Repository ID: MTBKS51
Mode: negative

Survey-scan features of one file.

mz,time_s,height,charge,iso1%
174.876,1080,4.3e1,-,-
469.773,1080,3.8e1,-,-
447.732,1080,2.1e1,-,-
136.907,1080,6.8e1,-,-
527.679,1080,2.7e1,-,-
537.693,1080,2.0e1,-,-
517.686,1080,1.9e1,-,-
398.751,1081,1.7e1,-,-
433.729,1081,1.7e1,-,-
452.721,1081,1.6e1,-,-
484.684,1081,1.4e1,-,-
515.686,1081,3.3e1,-,-
354.781,1081,2.0e1,-,-
216.871,1081,1.1e1,-,-
780.510,1081,1.1e1,-,-
352.845,1082,4.2e1,-,-
408.770,1082,3.7e1,-,-
537.707,1082,2.6e1,-,-
137.902,1082,2.0e1,-,-
449.723,1082,1.9e1,-,-
677.604,1082,1.8e1,-,-
469.781,1082,3.5e1,-,-
453.786,1082,3.5e1,-,-
459.746,1082,2.2e1,-,-
607.661,1082,2.2e1,-,-
683.625,1082,2.0e1,-,-
654.642,1082,1.8e1,-,-
117.935,1082,1.7e1,-,-
122.893,1082,1.6e1,-,-
570.715,1083,5.5e1,-,-
145.929,1083,3.7e1,-,-
722.583,1083,2.2e1,-,-
492.723,1083,1.8e1,-,-
207.929,1083,1.3e1,-,-
621.632,1083,1.2e1,-,-
334.795,1083,3.8e1,-,-
642.625,1083,3.0e1,-,-
101.937,1083,1.8e1,-,-
758.549,1083,1.7e1,-,-
254.828,1083,1.6e1,-,-
804.578,1083,1.4e1,-,-
100.915,1083,1.3e1,-,-
632.641,1083,1.1e1,-,-
264.823,1083,1.0e1,-,-
579.655,1083,9.1e0,-,-
377.793,1084,1.5e1,-,-
561.665,1084,1.1e1,-,-
262.859,1084,6.7e1,-,-
253.833,1084,4.7e1,-,-
755.540,1084,1.3e1,-,-
701.582,1084,1.2e1,-,-
388.791,1084,1.0e1,-,-
571.716,1084,8.1e0,-,-
671.625,1085,2.6e1,-,-
496.717,1085,2.3e1,-,-
529.689,1085,1.7e1,-,-
190.881,1085,1.7e1,-,-
398.766,1085,1.6e1,-,-
297.831,1085,3.6e1,-,-
364.800,1085,2.8e1,-,-
172.868,1085,2.2e1,-,-
208.842,1085,2.1e1,-,-
794.540,1085,1.6e1,-,-
416.749,1085,1.5e1,-,-
611.711,1085,1.4e1,-,-
129.933,1085,9.1e0,-,-
767.578,1085,7.7e0,-,-
560.688,1086,2.2e1,-,-
422.765,1086,1.7e1,-,-
183.014,1086,1.8e1,-,-
163.847,1086,1.8e1,-,-
497.710,1087,1.3e1,-,-
316.809,1087,9.1e0,-,-
418.781,1087,1.7e1,-,-
264.871,1087,1.4e1,-,-
379.790,1088,1.8e1,-,-
654.634,1088,1.8e1,-,-
105.938,1088,8.1e0,-,-
424.792,1088,2.5e1,-,-
724.609,1088,1.3e1,-,-
297.825,1089,2.3e1,-,-
671.635,1089,1.6e1,-,-
706.581,1089,1.2e1,-,-
250.849,1089,7.1e0,-,-
335.806,1089,1.3e1,-,-
135.906,1090,1.2e1,-,-
174.877,1090,2.6e1,-,-
416.798,1090,1.2e1,-,-
172.879,1091,1.2e1,-,-
706.609,1091,7.1e0,-,-
101.942,1091,1.1e1,-,-
117.937,1092,1.2e1,-,-
537.720,1092,1.2e1,-,-
796.548,1092,7.1e0,-,-
134.867,1093,1.3e1,-,-
172.868,1093,1.2e1,-,-
100.934,1093,1.1e1,-,-
103.920,1093,2.3e1,-,-
615.714,1093,1.3e1,-,-
440.804,1093,7.1e0,-,-
